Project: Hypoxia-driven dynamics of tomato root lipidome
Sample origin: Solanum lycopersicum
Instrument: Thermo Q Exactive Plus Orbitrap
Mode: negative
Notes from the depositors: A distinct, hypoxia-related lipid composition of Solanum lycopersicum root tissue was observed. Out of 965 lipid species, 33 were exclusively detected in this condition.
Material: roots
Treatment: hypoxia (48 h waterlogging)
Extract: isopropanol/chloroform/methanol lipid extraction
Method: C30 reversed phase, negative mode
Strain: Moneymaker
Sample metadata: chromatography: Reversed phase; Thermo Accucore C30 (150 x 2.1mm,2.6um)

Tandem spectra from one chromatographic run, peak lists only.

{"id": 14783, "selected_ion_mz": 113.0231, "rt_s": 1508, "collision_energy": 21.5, "ms2": [[68.9942, 1.000]]}

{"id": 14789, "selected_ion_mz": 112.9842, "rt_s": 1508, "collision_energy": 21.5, "ms2": [[68.9942, 1.000], [112.9842, 0.099]]}

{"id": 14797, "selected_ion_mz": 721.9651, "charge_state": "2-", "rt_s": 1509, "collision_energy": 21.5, "ms2": [[152.9950, 0.110], [277.2175, 0.805], [278.2204, 0.125], [279.2331, 1.000], [280.2360, 0.185], [413.2097, 0.377], [414.2126, 0.063], [415.2247, 0.261], [416.2273, 0.051], [590.3505, 0.071], [676.6584, 0.062], [721.9691, 0.073], [1163.6892, 0.106], [1164.6877, 0.058], [1165.7065, 0.060]]}

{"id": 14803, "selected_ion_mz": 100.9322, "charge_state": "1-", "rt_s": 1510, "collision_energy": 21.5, "ms2": [[63.9847, 0.018], [100.9322, 1.000]]}

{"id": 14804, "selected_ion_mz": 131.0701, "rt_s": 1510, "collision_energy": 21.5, "ms2": [[71.0831, 0.641], [85.0644, 0.288], [87.0436, 1.000], [92.0404, 0.119], [99.9240, 0.200], [113.9248, 0.366], [131.0699, 0.600]]}

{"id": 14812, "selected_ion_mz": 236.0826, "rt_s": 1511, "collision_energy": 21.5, "ms2": [[50.9376, 0.061], [69.0108, 0.064], [87.9239, 0.075], [91.9299, 0.235], [103.9190, 0.224], [107.9247, 0.128], [135.9932, 0.081], [145.9294, 0.084], [174.0089, 0.236], [176.0241, 0.717], [178.0402, 1.000], [195.8774, 0.074], [203.9397, 0.063], [236.0836, 0.210]]}

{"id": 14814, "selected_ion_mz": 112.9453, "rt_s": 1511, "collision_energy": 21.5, "ms2": [[68.9943, 1.000]]}

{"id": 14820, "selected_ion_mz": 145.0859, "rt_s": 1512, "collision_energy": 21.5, "ms2": [[83.0486, 0.319], [99.0800, 0.121], [99.9240, 0.057], [100.9321, 0.392], [101.0593, 0.392], [115.9193, 1.000], [116.9193, 0.102], [116.9270, 0.077], [143.1852, 0.047], [145.0858, 0.277]]}

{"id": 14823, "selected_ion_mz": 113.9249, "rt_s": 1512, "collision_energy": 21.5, "ms2": [[59.0486, 0.042], [68.9943, 1.000], [69.9976, 0.887], [113.9249, 0.300]]}

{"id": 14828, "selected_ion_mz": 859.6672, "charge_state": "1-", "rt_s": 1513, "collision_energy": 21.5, "ms2": [[71.1939, 1.000], [71.1979, 0.583], [113.0926, 0.255], [358.0528, 0.238], [367.9077, 0.241]]}

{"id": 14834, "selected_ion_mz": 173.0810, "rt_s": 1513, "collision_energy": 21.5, "ms2": [[59.0123, 0.070], [75.0898, 0.022], [111.0802, 0.542], [127.1111, 0.036], [129.0545, 0.033], [129.0909, 0.059], [129.8780, 0.029], [145.0349, 0.027], [173.0810, 1.000]]}

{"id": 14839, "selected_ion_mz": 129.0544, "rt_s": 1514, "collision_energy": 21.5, "ms2": [[85.0280, 1.000], [86.0903, 0.256], [129.0547, 0.412]]}

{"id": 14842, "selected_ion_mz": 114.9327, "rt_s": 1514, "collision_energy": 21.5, "ms2": [[68.9942, 0.797], [69.9979, 0.046], [97.9298, 0.124], [99.9243, 0.522], [114.9327, 1.000]]}

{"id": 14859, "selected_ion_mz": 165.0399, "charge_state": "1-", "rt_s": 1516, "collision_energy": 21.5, "ms2": [[96.9586, 0.141], [121.0282, 0.540], [121.0648, 0.075], [149.0084, 1.000], [165.0399, 0.661]]}

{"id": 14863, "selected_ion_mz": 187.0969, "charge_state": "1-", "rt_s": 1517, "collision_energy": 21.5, "ms2": [[59.0122, 0.025], [99.9245, 0.037], [125.0959, 0.511], [142.8974, 0.078], [143.0703, 0.021], [143.8981, 0.053], [158.8924, 0.079], [159.8928, 0.129], [187.0969, 1.000]]}

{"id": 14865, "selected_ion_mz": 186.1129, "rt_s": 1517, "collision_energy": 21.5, "ms2": [[125.0958, 0.537], [127.8879, 0.022], [139.8878, 0.024], [141.9039, 0.049], [142.8972, 0.072], [143.0696, 0.029], [158.8918, 0.105], [186.1128, 1.000]]}

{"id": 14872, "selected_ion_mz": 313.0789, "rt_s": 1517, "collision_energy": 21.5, "ms2": [[70.9253, 0.250], [70.9289, 0.079], [75.0072, 1.000], [91.0206, 0.932], [163.8394, 0.064], [255.2329, 0.143], [297.0458, 0.072]]}

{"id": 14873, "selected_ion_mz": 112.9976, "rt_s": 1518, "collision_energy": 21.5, "ms2": [[68.9942, 1.000]]}

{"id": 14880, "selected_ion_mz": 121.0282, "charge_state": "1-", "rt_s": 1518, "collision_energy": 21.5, "ms2": [[65.0288, 0.020], [70.8867, 0.078], [94.0283, 0.026], [121.0282, 1.000]]}

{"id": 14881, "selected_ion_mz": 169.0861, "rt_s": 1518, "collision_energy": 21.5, "ms2": [[71.0487, 0.095], [83.0487, 0.059], [97.0641, 0.060], [125.0594, 0.070], [125.0959, 1.000], [126.0995, 0.041], [169.0861, 0.403]]}

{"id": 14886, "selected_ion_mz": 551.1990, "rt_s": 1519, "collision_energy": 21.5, "ms2": [[68.9942, 0.113], [112.9843, 1.000]]}

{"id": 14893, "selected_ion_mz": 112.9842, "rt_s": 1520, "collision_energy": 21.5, "ms2": [[68.9942, 1.000], [112.9842, 0.099]]}

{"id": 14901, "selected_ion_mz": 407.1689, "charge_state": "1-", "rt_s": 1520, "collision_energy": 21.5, "ms2": [[68.9944, 0.057], [112.9843, 1.000], [127.1683, 0.045], [219.0667, 0.120], [270.9718, 0.046], [338.0482, 0.049]]}

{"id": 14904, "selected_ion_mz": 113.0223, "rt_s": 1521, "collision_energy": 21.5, "ms2": [[68.9943, 1.000]]}

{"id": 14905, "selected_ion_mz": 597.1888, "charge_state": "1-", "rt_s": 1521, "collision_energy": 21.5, "ms2": [[100.9321, 0.169], [112.9841, 0.128], [115.9194, 0.442], [158.9745, 1.000], [229.8938, 0.046], [483.2456, 0.051]]}

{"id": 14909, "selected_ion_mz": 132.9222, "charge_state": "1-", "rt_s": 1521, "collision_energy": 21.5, "ms2": [[100.9323, 0.049], [115.9193, 1.000], [116.9195, 0.050], [132.9222, 0.196]]}

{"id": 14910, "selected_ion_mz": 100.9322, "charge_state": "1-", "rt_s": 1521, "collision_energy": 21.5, "ms2": [[57.0330, 0.013], [71.0813, 0.034], [71.0856, 0.018], [100.9322, 1.000]]}

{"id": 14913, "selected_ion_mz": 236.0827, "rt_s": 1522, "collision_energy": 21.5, "ms2": [[87.9236, 0.105], [91.9297, 0.363], [103.9188, 0.288], [107.9249, 0.119], [133.9760, 0.105], [135.9927, 0.144], [145.9297, 0.062], [146.9366, 0.069], [174.0091, 0.228], [176.0246, 0.864], [178.0401, 1.000], [190.9270, 0.119], [194.0347, 0.070], [203.9406, 0.172], [204.9397, 0.144], [211.2168, 0.070], [236.0830, 0.214]]}

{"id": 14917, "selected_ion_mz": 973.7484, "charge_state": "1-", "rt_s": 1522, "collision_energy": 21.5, "ms2": [[255.2328, 0.465], [269.2488, 0.265], [391.2263, 0.038], [405.2430, 0.026], [973.7479, 1.000]]}

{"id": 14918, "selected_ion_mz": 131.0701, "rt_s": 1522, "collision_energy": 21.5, "ms2": [[85.0644, 0.380], [87.0437, 1.000], [99.9244, 0.556], [113.9248, 0.751], [120.8873, 0.175], [131.0697, 0.697]]}

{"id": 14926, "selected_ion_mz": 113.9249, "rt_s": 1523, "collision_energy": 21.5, "ms2": [[59.0487, 0.045], [68.9942, 1.000], [69.9976, 0.857], [70.9257, 0.092], [97.9298, 0.053], [113.9249, 0.404]]}

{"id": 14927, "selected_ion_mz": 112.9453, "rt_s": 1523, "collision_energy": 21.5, "ms2": [[68.9942, 1.000]]}

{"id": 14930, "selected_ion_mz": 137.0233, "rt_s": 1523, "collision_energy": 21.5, "ms2": [[93.0331, 0.940], [105.9682, 0.102], [108.0201, 0.184], [137.0230, 1.000]]}

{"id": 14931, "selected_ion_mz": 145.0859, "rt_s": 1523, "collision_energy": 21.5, "ms2": [[83.0487, 0.131], [99.0801, 0.059], [99.9242, 0.054], [100.9322, 0.324], [101.0593, 0.138], [115.9194, 1.000], [116.9193, 0.092], [145.0857, 0.109]]}

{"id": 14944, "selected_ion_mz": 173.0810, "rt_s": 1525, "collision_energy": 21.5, "ms2": [[59.0123, 0.073], [90.8641, 0.034], [99.0072, 0.029], [111.0435, 0.027], [111.0802, 0.599], [115.9194, 0.025], [116.9274, 0.050], [127.1117, 0.049], [129.0545, 0.044], [129.0909, 0.048], [129.8780, 0.122], [155.0700, 0.025], [173.0811, 1.000]]}

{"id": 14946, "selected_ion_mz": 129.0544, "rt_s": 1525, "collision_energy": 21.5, "ms2": [[85.0281, 1.000], [94.8576, 0.155], [101.0228, 0.258], [129.0543, 0.355]]}

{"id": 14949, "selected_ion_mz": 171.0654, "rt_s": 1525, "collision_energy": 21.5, "ms2": [[53.0658, 0.081], [57.0489, 0.066], [66.9678, 0.074], [99.0796, 0.096], [109.0645, 0.186], [115.9197, 0.090], [127.0751, 1.000], [127.1113, 0.167], [171.0653, 0.514]]}

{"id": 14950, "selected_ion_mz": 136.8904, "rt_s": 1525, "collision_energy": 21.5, "ms2": [[72.8916, 0.033], [74.8984, 0.041], [93.0333, 0.371], [108.8983, 0.041], [136.8906, 1.000]]}

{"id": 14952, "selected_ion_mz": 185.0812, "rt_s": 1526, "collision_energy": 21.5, "ms2": [[50.9715, 0.042], [123.0801, 0.068], [125.0961, 0.213], [127.8881, 0.085], [138.8896, 0.147], [140.8986, 0.569], [141.0535, 0.046], [141.0909, 0.515], [141.9039, 0.050], [156.8938, 1.000], [185.0809, 0.502]]}

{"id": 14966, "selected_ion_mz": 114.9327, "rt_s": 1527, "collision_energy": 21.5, "ms2": [[59.0122, 0.030], [68.9942, 0.533], [71.0122, 0.043], [97.9300, 0.078], [99.9244, 0.512], [114.9327, 1.000]]}

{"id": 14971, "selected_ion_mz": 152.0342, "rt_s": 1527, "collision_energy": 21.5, "ms2": [[91.9300, 0.082], [99.9352, 0.041], [120.8949, 0.068], [152.0341, 1.000]]}

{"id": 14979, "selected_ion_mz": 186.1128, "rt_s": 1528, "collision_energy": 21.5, "ms2": [[125.0958, 0.608], [127.8875, 0.042], [139.8880, 0.032], [141.9040, 0.046], [142.8966, 0.128], [158.8918, 0.178], [186.1127, 1.000]]}

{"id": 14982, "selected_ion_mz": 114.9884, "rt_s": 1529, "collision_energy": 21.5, "ms2": [[59.0123, 0.043], [68.9943, 0.763], [69.9974, 0.047], [71.0121, 0.056], [71.0488, 0.040], [97.9299, 0.172], [99.9243, 1.000], [114.9888, 0.105]]}

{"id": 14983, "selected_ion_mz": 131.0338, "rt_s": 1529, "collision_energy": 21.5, "ms2": [[79.0120, 0.114], [85.0644, 0.524], [87.0436, 1.000], [87.9985, 0.123], [99.9241, 0.348], [113.9247, 0.773], [131.0334, 0.433]]}

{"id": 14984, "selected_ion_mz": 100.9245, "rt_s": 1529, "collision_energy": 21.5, "ms2": [[68.9555, 0.590], [100.9246, 1.000]]}

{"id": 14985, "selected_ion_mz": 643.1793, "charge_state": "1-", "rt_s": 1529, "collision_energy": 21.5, "ms2": [[58.0107, 0.058], [100.9323, 0.180], [115.9192, 0.411], [158.9744, 1.000], [251.0634, 0.072], [619.3495, 0.083], [641.0471, 0.064]]}

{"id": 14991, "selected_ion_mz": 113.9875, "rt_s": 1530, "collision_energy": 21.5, "ms2": [[68.9942, 1.000], [69.9976, 0.880], [70.0733, 0.137], [97.9297, 0.058], [113.9875, 0.145]]}

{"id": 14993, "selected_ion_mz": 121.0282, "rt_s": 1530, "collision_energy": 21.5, "ms2": [[70.8853, 0.106], [94.0285, 0.032], [112.8732, 0.019], [121.0281, 1.000]]}

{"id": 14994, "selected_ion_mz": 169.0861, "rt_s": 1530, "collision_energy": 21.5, "ms2": [[69.0523, 0.747], [71.0487, 0.087], [97.0642, 0.050], [123.0801, 0.062], [125.0596, 0.108], [125.0958, 1.000], [169.0861, 0.364]]}

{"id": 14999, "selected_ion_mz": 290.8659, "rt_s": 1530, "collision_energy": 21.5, "ms2": [[164.8882, 0.074], [258.8757, 1.000]]}

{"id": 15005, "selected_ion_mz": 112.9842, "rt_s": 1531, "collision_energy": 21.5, "ms2": [[68.9942, 1.000], [112.9842, 0.102]]}

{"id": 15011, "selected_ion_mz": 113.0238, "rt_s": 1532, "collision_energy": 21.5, "ms2": [[68.9942, 1.000]]}

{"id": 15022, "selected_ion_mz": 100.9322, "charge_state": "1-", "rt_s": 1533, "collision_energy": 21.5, "ms2": [[57.0331, 0.009], [65.9347, 0.009], [71.0839, 0.041], [100.9321, 1.000]]}

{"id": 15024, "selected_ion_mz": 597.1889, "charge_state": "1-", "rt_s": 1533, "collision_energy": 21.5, "ms2": [[100.9321, 0.174], [112.9844, 0.131], [115.9194, 0.456], [158.9745, 1.000]]}

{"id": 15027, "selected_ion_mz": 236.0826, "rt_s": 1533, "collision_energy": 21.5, "ms2": [[86.9997, 0.052], [91.9298, 0.264], [103.9188, 0.361], [107.9249, 0.094], [145.9300, 0.092], [146.9378, 0.108], [160.8858, 0.074], [161.0885, 0.061], [174.0083, 0.297], [176.0244, 0.691], [178.0400, 1.000], [190.9275, 0.107], [203.8644, 0.088], [203.9410, 0.147], [204.9394, 0.183], [211.1390, 0.072], [236.0829, 0.237]]}

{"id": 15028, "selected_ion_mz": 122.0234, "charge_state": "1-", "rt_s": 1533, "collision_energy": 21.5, "ms2": [[56.1333, 0.052], [64.7033, 0.064], [70.6538, 0.352], [74.7561, 0.059], [94.0283, 0.359], [107.1666, 0.070], [122.0233, 1.000]]}

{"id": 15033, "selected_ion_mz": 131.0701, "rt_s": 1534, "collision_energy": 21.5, "ms2": [[60.9764, 0.087], [85.0644, 0.343], [87.0438, 1.000], [99.9245, 0.196], [113.0233, 0.148], [113.9248, 0.594], [131.0698, 0.513]]}

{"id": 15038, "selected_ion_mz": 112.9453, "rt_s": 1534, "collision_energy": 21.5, "ms2": [[68.9942, 1.000]]}

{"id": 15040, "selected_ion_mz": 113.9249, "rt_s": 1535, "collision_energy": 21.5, "ms2": [[57.0331, 0.040], [68.9942, 1.000], [69.9976, 0.871], [97.9299, 0.053], [113.9249, 0.368]]}

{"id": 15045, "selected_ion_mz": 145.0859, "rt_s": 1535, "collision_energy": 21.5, "ms2": [[70.0675, 0.137], [83.0489, 0.107], [99.0800, 0.063], [99.9243, 0.053], [100.9321, 0.364], [101.0595, 0.130], [101.9323, 0.042], [115.9193, 1.000], [116.9195, 0.080], [116.9273, 0.040], [145.0858, 0.109]]}

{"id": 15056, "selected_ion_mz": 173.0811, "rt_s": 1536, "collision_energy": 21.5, "ms2": [[59.0121, 0.066], [90.1229, 0.024], [99.9244, 0.031], [111.0802, 0.541], [115.9187, 0.030], [116.9270, 0.046], [127.1118, 0.041], [129.0544, 0.045], [129.0906, 0.068], [129.8784, 0.160], [155.0704, 0.025], [173.0810, 1.000]]}

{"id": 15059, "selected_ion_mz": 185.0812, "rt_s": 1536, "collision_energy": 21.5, "ms2": [[53.0437, 0.065], [84.0763, 0.060], [123.0800, 0.145], [125.0958, 0.340], [138.8897, 0.214], [140.8987, 0.505], [141.0547, 0.083], [141.0908, 1.000], [156.8938, 0.786], [185.0813, 0.718]]}

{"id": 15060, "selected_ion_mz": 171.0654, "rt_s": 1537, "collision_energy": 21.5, "ms2": [[109.0647, 0.135], [111.0806, 0.091], [112.9840, 0.106], [127.0751, 1.000], [127.1112, 0.249], [171.0652, 0.673]]}

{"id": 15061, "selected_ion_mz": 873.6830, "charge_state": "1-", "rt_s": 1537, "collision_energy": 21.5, "ms2": [[61.9062, 0.865], [83.8857, 0.980], [86.9805, 0.811], [188.9317, 0.964], [226.9689, 0.902], [243.9309, 0.878], [283.2641, 0.954], [360.7018, 0.826], [566.9568, 1.000], [793.7644, 0.938]]}

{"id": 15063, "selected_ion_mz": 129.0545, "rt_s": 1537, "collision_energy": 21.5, "ms2": [[85.0280, 1.000], [99.9245, 0.423], [101.0227, 0.484], [106.1443, 0.228], [129.0548, 0.402]]}

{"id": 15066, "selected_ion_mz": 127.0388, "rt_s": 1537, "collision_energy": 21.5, "ms2": [[83.0488, 1.000], [127.0387, 0.554]]}

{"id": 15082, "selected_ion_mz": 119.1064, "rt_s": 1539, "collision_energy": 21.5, "ms2": [[53.0269, 0.312], [99.9240, 0.467], [100.9245, 1.000], [101.9229, 0.437]]}

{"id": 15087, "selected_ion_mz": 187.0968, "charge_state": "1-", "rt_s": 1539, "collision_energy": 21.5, "ms2": [[59.0124, 0.027], [125.0958, 0.510], [126.0992, 0.027], [142.8973, 0.064], [143.0703, 0.023], [143.8977, 0.062], [158.8924, 0.109], [159.8926, 0.114], [187.0968, 1.000]]}

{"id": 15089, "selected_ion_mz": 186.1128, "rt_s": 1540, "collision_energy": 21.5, "ms2": [[125.0959, 0.678], [142.0942, 0.030], [142.8969, 0.059], [158.8920, 0.111], [186.1127, 1.000]]}

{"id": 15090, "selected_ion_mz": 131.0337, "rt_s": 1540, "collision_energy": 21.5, "ms2": [[69.0331, 0.153], [85.0644, 0.384], [87.0436, 1.000], [99.9236, 0.128], [113.9249, 0.557], [131.0338, 0.547]]}

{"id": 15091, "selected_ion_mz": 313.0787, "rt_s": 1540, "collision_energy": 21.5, "ms2": [[75.0072, 0.598], [91.0206, 1.000], [255.2334, 0.104], [297.0469, 0.071]]}

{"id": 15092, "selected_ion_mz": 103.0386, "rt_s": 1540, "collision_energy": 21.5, "ms2": [[57.0331, 1.000], [59.0486, 0.197], [100.9243, 0.088], [103.0389, 0.277]]}

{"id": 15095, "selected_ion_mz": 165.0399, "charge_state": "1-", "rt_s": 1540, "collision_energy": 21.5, "ms2": [[121.0281, 0.216], [121.0644, 0.047], [149.0084, 1.000], [165.0405, 0.703]]}

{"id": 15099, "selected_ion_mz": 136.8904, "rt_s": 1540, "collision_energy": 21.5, "ms2": [[71.0748, 0.028], [85.9933, 0.031], [93.0332, 0.214], [136.8905, 1.000]]}
